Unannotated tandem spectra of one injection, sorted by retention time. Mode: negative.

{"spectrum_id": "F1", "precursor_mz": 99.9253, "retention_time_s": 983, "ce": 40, "MZ": [50.9782, 65.0435, 71.9579, 83.9303, 88.8837, 97.9312, 99.9258], "relInt": [1, 1, 1, 1, 1, 6, 100]}

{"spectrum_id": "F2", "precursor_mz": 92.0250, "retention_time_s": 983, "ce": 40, "MZ": [65.0139, 92.0250], "relInt": [100, 69]}

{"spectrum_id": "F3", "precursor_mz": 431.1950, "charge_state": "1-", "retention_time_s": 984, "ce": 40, "MZ": [61.9943, 90.9334, 102.9329, 323.7014], "relInt": [43, 100, 68, 47]}

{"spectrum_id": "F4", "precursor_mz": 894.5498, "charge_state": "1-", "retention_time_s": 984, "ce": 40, "MZ": [92.0874, 112.9856, 116.9302, 174.1956, 222.1824, 369.2871, 482.2515, 516.0858], "relInt": [39, 100, 24, 17, 21, 19, 21, 19]}

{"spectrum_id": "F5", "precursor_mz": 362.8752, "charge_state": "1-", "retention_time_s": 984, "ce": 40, "MZ": [58.9921, 95.1118, 99.9257, 347.7702], "relInt": [54, 61, 100, 64]}

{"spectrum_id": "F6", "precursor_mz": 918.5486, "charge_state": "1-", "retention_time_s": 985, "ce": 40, "MZ": [112.9859, 143.2680, 146.5216, 192.5118, 211.2393, 215.4430, 248.7146, 373.6786], "relInt": [100, 9, 10, 11, 11, 12, 11, 11]}

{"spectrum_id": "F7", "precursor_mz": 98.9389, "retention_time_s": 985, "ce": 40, "MZ": [65.9164, 98.9389], "relInt": [2, 100]}

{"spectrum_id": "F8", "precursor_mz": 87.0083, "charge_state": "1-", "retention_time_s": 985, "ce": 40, "MZ": [53.7168, 66.5700, 75.8007, 84.8712, 87.0084], "relInt": [42, 42, 42, 47, 100]}

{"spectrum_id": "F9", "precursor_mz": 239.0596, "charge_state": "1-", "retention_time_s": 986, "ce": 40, "MZ": [74.9902, 91.0216, 93.0013, 149.0095, 189.9827, 223.0291], "relInt": [14, 15, 12, 4, 2, 100]}

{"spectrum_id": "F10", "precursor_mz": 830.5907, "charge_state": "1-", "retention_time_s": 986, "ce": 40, "MZ": [78.9586, 92.0803, 279.2344, 281.2478, 283.2661, 360.7487, 542.0764, 712.5718, 770.5615, 793.5812], "relInt": [33, 8, 100, 14, 63, 8, 10, 9, 38, 9]}

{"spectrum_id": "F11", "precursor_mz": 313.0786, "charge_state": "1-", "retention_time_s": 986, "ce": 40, "MZ": [57.0405, 74.9903, 90.9331, 91.0217, 92.0798, 93.0014, 132.0120, 162.1406, 178.9834, 288.0974], "relInt": [2, 34, 3, 100, 6, 28, 3, 3, 3, 3]}

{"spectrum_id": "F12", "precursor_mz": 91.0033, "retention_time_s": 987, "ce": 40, "MZ": [56.2607, 56.8388, 65.0141], "relInt": [65, 64, 100]}

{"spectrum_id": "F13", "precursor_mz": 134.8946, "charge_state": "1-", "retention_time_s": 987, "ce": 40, "MZ": [99.9258, 134.8946], "relInt": [7, 100]}

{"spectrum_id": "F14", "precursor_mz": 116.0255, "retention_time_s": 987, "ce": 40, "MZ": [99.9258], "relInt": [100]}

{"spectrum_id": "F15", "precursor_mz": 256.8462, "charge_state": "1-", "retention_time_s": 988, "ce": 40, "MZ": [99.9258, 116.9286], "relInt": [8, 100]}

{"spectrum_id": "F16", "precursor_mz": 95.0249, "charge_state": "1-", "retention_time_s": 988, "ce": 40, "MZ": [63.0810, 65.0033, 68.0136, 79.9571, 95.0252], "relInt": [9, 8, 13, 73, 100]}

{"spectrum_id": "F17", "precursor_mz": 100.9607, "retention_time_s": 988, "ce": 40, "MZ": [83.9304, 100.9608], "relInt": [3, 100]}

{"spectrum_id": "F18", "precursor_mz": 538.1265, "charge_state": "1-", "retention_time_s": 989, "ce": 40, "MZ": [90.0816, 99.9258, 102.9293, 262.7527, 361.7574, 449.7313], "relInt": [47, 100, 76, 52, 54, 61]}

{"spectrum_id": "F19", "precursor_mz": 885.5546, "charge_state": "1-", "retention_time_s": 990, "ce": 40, "MZ": [78.9588, 79.8728, 116.9286, 242.1722, 283.2646, 303.2361, 309.9937, 522.2688, 792.4795, 885.5618], "relInt": [100, 50, 72, 52, 76, 58, 52, 61, 60, 82]}

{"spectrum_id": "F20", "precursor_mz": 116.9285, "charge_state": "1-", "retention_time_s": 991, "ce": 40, "MZ": [99.9258, 100.9261, 116.9286], "relInt": [38, 1, 100]}

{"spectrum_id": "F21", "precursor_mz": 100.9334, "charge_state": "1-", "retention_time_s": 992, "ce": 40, "MZ": [83.9306, 100.9334], "relInt": [1, 100]}

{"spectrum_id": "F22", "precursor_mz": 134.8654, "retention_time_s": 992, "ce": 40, "MZ": [99.9258, 134.8657], "relInt": [17, 100]}

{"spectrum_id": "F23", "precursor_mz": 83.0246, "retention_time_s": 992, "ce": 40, "MZ": [66.9585, 68.0011, 68.0963, 79.9985, 83.0247], "relInt": [1, 1, 1, 1, 100]}

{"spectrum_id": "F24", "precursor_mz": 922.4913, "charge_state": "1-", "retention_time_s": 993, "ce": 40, "MZ": [99.9259, 116.9286], "relInt": [8, 100]}

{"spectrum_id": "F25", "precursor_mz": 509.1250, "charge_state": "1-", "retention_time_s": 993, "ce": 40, "MZ": [75.8791, 79.9566, 99.9258, 109.0402, 118.8817, 177.9020, 177.9393, 509.1240], "relInt": [12, 100, 52, 12, 13, 17, 14, 18]}

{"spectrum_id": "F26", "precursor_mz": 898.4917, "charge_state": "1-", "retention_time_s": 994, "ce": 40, "MZ": [99.9258, 116.9286], "relInt": [8, 100]}

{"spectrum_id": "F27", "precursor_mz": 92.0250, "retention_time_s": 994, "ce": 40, "MZ": [65.0140, 92.0250], "relInt": [100, 80]}

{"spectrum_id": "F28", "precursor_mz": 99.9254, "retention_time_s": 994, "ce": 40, "MZ": [83.9307, 97.9312, 99.9258], "relInt": [2, 6, 100]}

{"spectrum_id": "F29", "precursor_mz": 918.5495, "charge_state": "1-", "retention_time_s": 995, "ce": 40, "MZ": [81.0919, 112.9859, 167.8814, 573.8961, 629.1857, 695.7799], "relInt": [8, 100, 9, 10, 10, 10]}

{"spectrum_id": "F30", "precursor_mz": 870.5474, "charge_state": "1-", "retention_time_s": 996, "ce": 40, "MZ": [73.0459, 92.0800, 112.9861, 209.2141, 355.9529, 468.4021, 588.2825], "relInt": [22, 51, 100, 23, 28, 25, 27]}

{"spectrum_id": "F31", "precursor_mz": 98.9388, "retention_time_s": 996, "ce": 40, "MZ": [78.9585, 81.9367, 98.9390], "relInt": [3, 2, 100]}

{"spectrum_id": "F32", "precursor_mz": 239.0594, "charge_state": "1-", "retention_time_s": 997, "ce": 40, "MZ": [74.9902, 91.0217, 93.0013, 116.9286, 149.0097, 206.9976, 223.0291], "relInt": [12, 15, 11, 3, 3, 7, 100]}

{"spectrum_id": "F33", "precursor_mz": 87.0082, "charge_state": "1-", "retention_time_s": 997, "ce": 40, "MZ": [87.0085], "relInt": [100]}

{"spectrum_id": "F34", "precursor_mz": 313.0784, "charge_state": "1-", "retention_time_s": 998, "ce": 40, "MZ": [74.9903, 91.0217, 92.0798, 93.0012], "relInt": [39, 100, 4, 39]}

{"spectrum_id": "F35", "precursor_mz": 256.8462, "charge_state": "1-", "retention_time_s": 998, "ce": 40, "MZ": [99.9258, 116.9286], "relInt": [7, 100]}

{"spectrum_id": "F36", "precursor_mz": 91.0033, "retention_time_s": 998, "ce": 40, "MZ": [65.0142, 78.7442, 79.4503], "relInt": [100, 20, 20]}

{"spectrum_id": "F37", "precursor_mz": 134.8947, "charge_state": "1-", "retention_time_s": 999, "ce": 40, "MZ": [99.9257, 134.8946], "relInt": [7, 100]}

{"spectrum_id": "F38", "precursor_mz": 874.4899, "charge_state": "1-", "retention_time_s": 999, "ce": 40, "MZ": [99.9255, 116.9286, 118.9276], "relInt": [3, 100, 2]}

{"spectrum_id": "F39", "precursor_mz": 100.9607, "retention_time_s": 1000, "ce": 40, "MZ": [83.9306, 100.9607], "relInt": [4, 100]}

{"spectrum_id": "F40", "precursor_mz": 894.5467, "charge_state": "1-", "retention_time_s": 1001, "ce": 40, "MZ": [92.0806, 112.9856, 555.9905, 696.7826], "relInt": [100, 77, 22, 21]}

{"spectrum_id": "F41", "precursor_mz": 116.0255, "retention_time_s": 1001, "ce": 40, "MZ": [99.9258], "relInt": [100]}

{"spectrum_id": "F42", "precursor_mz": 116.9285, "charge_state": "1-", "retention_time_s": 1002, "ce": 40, "MZ": [99.9258, 100.9257, 116.9286], "relInt": [35, 1, 100]}

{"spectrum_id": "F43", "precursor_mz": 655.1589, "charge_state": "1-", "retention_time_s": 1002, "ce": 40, "MZ": [74.9902, 91.0219, 93.0011, 149.0097, 165.0407, 223.0291, 308.8701], "relInt": [15, 100, 17, 47, 44, 48, 9]}

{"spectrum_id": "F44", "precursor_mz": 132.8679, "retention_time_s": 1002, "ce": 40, "MZ": [65.0139, 97.9312, 115.9205, 132.8680], "relInt": [1, 1, 1, 100]}

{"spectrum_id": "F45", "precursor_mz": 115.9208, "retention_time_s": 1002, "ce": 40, "MZ": [89.0142, 97.9311, 99.9258], "relInt": [2, 8, 100]}

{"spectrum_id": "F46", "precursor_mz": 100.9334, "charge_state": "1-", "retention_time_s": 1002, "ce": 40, "MZ": [83.9304, 100.9334], "relInt": [1, 100]}

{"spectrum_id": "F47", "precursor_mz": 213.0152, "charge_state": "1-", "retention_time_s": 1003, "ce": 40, "MZ": [68.9951, 99.8618, 99.9255, 100.9330, 102.9908, 115.9205, 118.9242, 168.9901, 197.9921, 213.0149], "relInt": [6, 6, 13, 9, 6, 24, 100, 9, 74, 19]}

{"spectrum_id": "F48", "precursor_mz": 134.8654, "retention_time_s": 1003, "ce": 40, "MZ": [99.9257, 134.8657], "relInt": [16, 100]}

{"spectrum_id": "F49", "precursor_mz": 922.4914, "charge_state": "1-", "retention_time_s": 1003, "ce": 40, "MZ": [99.9259, 116.9286], "relInt": [10, 100]}

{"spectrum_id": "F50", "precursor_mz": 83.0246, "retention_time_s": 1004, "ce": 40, "MZ": [66.9586, 68.5926, 83.0247], "relInt": [2, 1, 100]}

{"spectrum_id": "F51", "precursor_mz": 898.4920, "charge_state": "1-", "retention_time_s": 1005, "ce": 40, "MZ": [92.0800, 99.9259, 114.9341, 116.9285, 117.9285, 516.2438, 648.6926, 649.7844], "relInt": [5, 3, 3, 100, 2, 2, 2, 2]}

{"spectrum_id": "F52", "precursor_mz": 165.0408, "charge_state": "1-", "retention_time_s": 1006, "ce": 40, "MZ": [66.0092, 74.9902, 83.0466, 91.0222, 93.0013, 96.9692, 118.9241, 121.0303, 149.0097, 165.0407], "relInt": [5, 9, 2, 3, 10, 2, 3, 2, 100, 12]}

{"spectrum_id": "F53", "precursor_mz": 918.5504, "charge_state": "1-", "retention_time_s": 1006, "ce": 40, "MZ": [112.9860, 116.9291, 300.6759, 443.3636], "relInt": [100, 18, 16, 18]}

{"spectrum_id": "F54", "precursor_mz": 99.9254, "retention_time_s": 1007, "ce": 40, "MZ": [83.9306, 97.9311, 99.9258], "relInt": [1, 6, 100]}

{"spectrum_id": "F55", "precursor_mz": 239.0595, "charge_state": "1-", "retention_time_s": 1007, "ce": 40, "MZ": [74.9901, 91.0217, 93.0009, 149.0095, 206.9973, 223.0293], "relInt": [12, 11, 13, 7, 6, 100]}

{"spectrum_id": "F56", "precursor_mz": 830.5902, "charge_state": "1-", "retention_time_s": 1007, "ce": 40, "MZ": [78.9586, 279.2339, 280.2360, 281.2461, 282.2526, 283.2647, 307.2672, 534.5949, 751.8564, 770.5645], "relInt": [20, 100, 7, 18, 4, 35, 4, 4, 4, 40]}

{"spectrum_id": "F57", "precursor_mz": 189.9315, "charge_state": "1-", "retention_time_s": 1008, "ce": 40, "MZ": [58.9840, 73.9564, 92.0875, 101.9515, 102.9487, 117.9467], "relInt": [10, 11, 52, 100, 47, 15]}

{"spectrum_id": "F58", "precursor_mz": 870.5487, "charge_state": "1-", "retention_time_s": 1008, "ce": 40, "MZ": [112.9861, 114.9343, 115.9933, 442.4202, 473.9127, 584.5927], "relInt": [100, 18, 11, 12, 11, 12]}

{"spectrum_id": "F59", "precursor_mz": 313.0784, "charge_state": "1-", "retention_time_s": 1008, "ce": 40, "MZ": [74.9902, 91.0216, 93.0012, 146.1271, 189.0425, 234.0407, 255.8624, 279.9619], "relInt": [38, 100, 36, 2, 3, 3, 3, 3]}

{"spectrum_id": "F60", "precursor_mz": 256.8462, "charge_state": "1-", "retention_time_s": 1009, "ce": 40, "MZ": [92.0882, 99.9259, 116.9286], "relInt": [2, 9, 100]}

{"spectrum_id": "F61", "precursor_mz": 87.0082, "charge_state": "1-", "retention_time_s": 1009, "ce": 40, "MZ": [54.4738, 56.0784, 62.3242, 82.8955, 87.0084], "relInt": [14, 14, 15, 15, 100]}

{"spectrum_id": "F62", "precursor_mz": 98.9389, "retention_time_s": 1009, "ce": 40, "MZ": [83.0083, 91.0346, 98.9390], "relInt": [2, 2, 100]}

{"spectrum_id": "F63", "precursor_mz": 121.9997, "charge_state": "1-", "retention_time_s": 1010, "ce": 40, "MZ": [54.6167, 60.3396, 61.9879], "relInt": [16, 19, 100]}

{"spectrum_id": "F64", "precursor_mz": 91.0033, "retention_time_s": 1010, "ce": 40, "MZ": [58.4360, 65.0141, 72.9470, 77.7543, 79.4233], "relInt": [40, 100, 37, 36, 37]}

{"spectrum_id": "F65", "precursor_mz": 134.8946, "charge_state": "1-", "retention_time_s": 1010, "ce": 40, "MZ": [99.9257, 134.8946], "relInt": [6, 100]}

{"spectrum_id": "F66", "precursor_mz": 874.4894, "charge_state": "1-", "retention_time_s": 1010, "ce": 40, "MZ": [99.9254, 116.9286, 117.9286], "relInt": [4, 100, 4]}

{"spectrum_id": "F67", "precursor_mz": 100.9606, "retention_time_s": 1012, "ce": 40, "MZ": [83.9307, 100.9608], "relInt": [4, 100]}

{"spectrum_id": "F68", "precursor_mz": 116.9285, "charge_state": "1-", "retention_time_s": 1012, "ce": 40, "MZ": [99.9258, 100.9258, 116.9285], "relInt": [33, 1, 100]}

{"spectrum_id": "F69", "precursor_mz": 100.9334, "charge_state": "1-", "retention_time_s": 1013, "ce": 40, "MZ": [83.9303, 100.9334], "relInt": [1, 100]}

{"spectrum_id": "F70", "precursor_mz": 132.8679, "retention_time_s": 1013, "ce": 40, "MZ": [92.0881, 132.8680], "relInt": [1, 100]}

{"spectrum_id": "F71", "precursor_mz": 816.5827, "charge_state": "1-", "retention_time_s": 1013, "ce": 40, "MZ": [78.9585, 92.0875, 95.9452, 126.1699, 255.2334, 259.7728, 269.2495, 279.2339, 292.8406, 756.5613], "relInt": [28, 61, 13, 13, 26, 15, 22, 100, 14, 48]}

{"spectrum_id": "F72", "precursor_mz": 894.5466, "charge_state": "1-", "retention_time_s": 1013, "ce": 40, "MZ": [83.0177, 83.9448, 112.9856, 317.8739, 395.6888], "relInt": [42, 42, 100, 46, 48]}

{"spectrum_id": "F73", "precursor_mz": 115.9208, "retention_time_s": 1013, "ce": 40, "MZ": [89.0142, 97.9312, 99.9258], "relInt": [3, 8, 100]}

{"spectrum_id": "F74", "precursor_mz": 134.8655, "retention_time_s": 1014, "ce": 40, "MZ": [99.9257, 134.8657], "relInt": [16, 100]}

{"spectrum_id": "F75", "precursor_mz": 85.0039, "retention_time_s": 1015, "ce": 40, "MZ": [50.2290, 57.9927, 69.5925, 85.0039], "relInt": [2, 3, 2, 100]}

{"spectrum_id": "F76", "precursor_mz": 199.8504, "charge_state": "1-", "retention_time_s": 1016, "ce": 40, "MZ": [99.9258, 104.8628, 162.8397, 164.8367, 199.8508], "relInt": [66, 12, 27, 25, 100]}

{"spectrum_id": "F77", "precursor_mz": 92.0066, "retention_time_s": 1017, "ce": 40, "MZ": [65.0139], "relInt": [100]}

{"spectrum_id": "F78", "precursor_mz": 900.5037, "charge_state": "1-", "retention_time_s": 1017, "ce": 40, "MZ": [99.9258, 114.9338, 116.9286, 542.2033, 645.8743, 829.5471], "relInt": [4, 2, 100, 2, 2, 2]}

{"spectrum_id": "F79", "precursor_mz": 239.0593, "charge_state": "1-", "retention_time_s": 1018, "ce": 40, "MZ": [74.9901, 91.0217, 93.0011, 115.9211, 149.0096, 194.9055, 206.9973, 223.0291, 224.0295], "relInt": [16, 13, 15, 3, 10, 2, 3, 100, 3]}

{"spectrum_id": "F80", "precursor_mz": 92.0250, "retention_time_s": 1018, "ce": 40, "MZ": [65.0139, 92.0250], "relInt": [98, 100]}

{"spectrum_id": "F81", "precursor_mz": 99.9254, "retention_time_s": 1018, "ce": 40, "MZ": [83.9307, 97.9309, 99.9258], "relInt": [1, 9, 100]}

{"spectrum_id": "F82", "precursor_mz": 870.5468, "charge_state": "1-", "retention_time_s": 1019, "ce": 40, "MZ": [63.0421, 92.0883, 112.9858, 114.9345, 116.9285, 467.8431, 724.2972, 789.6775], "relInt": [8, 20, 100, 14, 9, 10, 9, 10]}

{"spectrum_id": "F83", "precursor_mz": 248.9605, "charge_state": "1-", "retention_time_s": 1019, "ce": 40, "MZ": [66.9154, 68.9954, 92.0806, 112.9860, 154.9745], "relInt": [22, 28, 74, 100, 25]}

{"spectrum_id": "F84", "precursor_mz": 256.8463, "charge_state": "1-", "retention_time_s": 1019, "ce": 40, "MZ": [99.9259, 116.9286], "relInt": [7, 100]}

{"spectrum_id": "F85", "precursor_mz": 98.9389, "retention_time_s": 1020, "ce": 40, "MZ": [78.9652, 98.9390], "relInt": [2, 100]}

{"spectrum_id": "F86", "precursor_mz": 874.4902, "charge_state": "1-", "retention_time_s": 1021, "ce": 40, "MZ": [324.0557, 422.3144, 647.2595, 681.6616], "relInt": [87, 78, 100, 89]}

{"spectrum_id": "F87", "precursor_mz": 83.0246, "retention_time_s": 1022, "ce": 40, "MZ": [68.0010, 83.0247], "relInt": [4, 100]}

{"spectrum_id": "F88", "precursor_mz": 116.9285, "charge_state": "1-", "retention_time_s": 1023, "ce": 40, "MZ": [65.0140, 66.0093, 89.0142, 90.0094], "relInt": [21, 4, 58, 100]}

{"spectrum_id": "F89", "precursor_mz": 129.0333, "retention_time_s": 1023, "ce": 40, "MZ": [50.0029, 64.0061, 65.0139, 76.0062, 89.0144, 90.0097, 102.0098, 102.0222, 103.0177, 129.0333], "relInt": [6, 9, 21, 7, 34, 12, 15, 74, 19, 100]}

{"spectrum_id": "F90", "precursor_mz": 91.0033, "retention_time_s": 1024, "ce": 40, "MZ": [50.0028, 62.0030, 64.0061, 64.0187, 65.0139, 91.0066], "relInt": [39, 3, 19, 33, 100, 20]}

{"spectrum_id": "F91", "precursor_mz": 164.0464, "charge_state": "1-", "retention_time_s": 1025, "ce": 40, "MZ": [65.9979, 97.1922, 137.0140, 141.7119], "relInt": [100, 27, 27, 27]}

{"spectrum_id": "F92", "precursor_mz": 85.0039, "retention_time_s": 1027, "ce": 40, "MZ": [57.9927, 85.0039], "relInt": [10, 100]}

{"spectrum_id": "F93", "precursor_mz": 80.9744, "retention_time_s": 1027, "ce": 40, "MZ": [80.0013, 80.0331, 80.9164, 81.0048, 81.0453], "relInt": [13, 2, 100, 1, 11]}

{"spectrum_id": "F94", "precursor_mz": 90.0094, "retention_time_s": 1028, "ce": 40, "MZ": [62.0030, 64.0060, 90.0094], "relInt": [4, 1, 100]}

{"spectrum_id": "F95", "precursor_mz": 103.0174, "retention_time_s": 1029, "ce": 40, "MZ": [50.0030, 59.0132, 76.0061, 77.0141, 88.0062, 103.0176], "relInt": [21, 13, 57, 3, 9, 100]}

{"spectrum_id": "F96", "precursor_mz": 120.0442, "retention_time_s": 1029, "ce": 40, "MZ": [50.0029, 65.0138, 65.9980, 66.0092, 77.0139, 92.0145, 92.0251, 93.0089, 93.0206, 120.0442], "relInt": [39, 73, 46, 36, 100, 8, 33, 52, 90, 29]}

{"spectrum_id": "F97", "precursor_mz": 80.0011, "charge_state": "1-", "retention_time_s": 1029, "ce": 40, "MZ": [64.0060, 77.0142, 77.0382, 80.0013], "relInt": [48, 12, 2, 100]}

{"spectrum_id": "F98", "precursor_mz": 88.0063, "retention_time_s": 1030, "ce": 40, "MZ": [55.2763, 62.0030, 88.0064], "relInt": [1, 6, 100]}

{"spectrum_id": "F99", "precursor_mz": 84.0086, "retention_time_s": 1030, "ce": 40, "MZ": [70.0522], "relInt": [100]}

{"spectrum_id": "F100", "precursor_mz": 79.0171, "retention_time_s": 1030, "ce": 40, "MZ": [55.9198, 64.0061, 67.9304, 77.0139, 79.0171], "relInt": [3, 100, 2, 22, 39]}

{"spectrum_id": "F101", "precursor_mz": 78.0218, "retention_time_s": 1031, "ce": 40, "MZ": [53.9965, 64.0062], "relInt": [45, 100]}

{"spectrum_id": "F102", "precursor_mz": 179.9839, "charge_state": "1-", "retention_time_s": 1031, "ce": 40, "MZ": [54.2016, 65.5822, 72.7547, 80.8246, 81.9173, 84.3795, 116.8382], "relInt": [100, 82, 88, 90, 91, 84, 91]}

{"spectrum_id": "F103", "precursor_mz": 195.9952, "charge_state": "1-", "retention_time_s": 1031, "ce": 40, "MZ": [53.4922, 115.5479, 128.7752, 137.4314], "relInt": [92, 84, 100, 85]}

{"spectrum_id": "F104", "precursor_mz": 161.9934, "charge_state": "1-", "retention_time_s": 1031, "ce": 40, "MZ": [77.2586, 77.6017, 78.6018, 80.9918, 105.9088, 128.1528], "relInt": [71, 73, 78, 77, 84, 100]}

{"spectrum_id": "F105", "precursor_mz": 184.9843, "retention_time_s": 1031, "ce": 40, "MZ": [61.6521, 82.8071, 93.3978, 102.0456, 118.9930, 165.3278, 184.9852], "relInt": [7, 8, 8, 7, 100, 8, 13]}

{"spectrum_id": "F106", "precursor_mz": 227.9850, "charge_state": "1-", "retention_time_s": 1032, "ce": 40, "MZ": [55.9287, 68.9116, 113.9924, 123.9946, 161.9938], "relInt": [72, 67, 73, 84, 100]}

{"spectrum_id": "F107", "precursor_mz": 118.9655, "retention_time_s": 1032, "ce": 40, "MZ": [50.0148, 65.0135, 72.9719, 91.0301, 92.0254, 118.9658], "relInt": [9, 9, 21, 15, 14, 100]}

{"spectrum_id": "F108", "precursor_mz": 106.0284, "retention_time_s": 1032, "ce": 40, "MZ": [65.0139, 65.9980, 71.8994, 79.0298], "relInt": [30, 35, 18, 100]}

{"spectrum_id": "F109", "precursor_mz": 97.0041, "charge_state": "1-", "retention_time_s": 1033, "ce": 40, "MZ": [52.0755, 53.9529, 55.5904, 63.7801, 97.0042], "relInt": [16, 16, 17, 16, 100]}

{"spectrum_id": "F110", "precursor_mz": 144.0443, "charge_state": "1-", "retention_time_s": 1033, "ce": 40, "MZ": [102.2239, 103.9430, 116.0254], "relInt": [63, 60, 100]}

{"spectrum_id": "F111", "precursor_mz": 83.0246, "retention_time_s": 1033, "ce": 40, "MZ": [81.2807, 83.0246], "relInt": [3, 100]}

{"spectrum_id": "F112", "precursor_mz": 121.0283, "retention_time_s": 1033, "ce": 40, "MZ": [66.0092, 74.9692, 93.0206, 121.0284], "relInt": [17, 23, 22, 100]}

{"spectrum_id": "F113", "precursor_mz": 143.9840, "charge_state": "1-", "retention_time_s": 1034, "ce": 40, "MZ": [50.6717, 51.7370, 52.9878, 61.6930, 91.6164, 101.7457, 129.4742], "relInt": [85, 85, 89, 90, 86, 100, 88]}

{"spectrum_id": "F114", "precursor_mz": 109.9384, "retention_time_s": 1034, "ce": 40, "MZ": [58.0292, 66.9473, 83.0250, 109.9386], "relInt": [100, 21, 48, 43]}

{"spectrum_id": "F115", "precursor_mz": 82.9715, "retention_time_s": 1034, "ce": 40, "MZ": [55.9044], "relInt": [100]}

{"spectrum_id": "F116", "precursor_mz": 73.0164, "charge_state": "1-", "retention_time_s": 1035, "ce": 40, "MZ": [57.3815, 73.0166], "relInt": [49, 100]}

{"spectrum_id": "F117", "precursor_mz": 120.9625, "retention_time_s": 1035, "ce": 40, "MZ": [65.9980, 74.9691, 93.0206, 98.0397, 120.9625], "relInt": [9, 34, 14, 8, 100]}

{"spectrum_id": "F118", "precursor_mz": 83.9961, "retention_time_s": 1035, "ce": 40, "MZ": [51.7761, 72.2139, 83.9961], "relInt": [95, 86, 100]}

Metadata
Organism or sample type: Canis lupus familiaris
MS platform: Thermo Q Exactive Orbitrap
Material: serum
Sample: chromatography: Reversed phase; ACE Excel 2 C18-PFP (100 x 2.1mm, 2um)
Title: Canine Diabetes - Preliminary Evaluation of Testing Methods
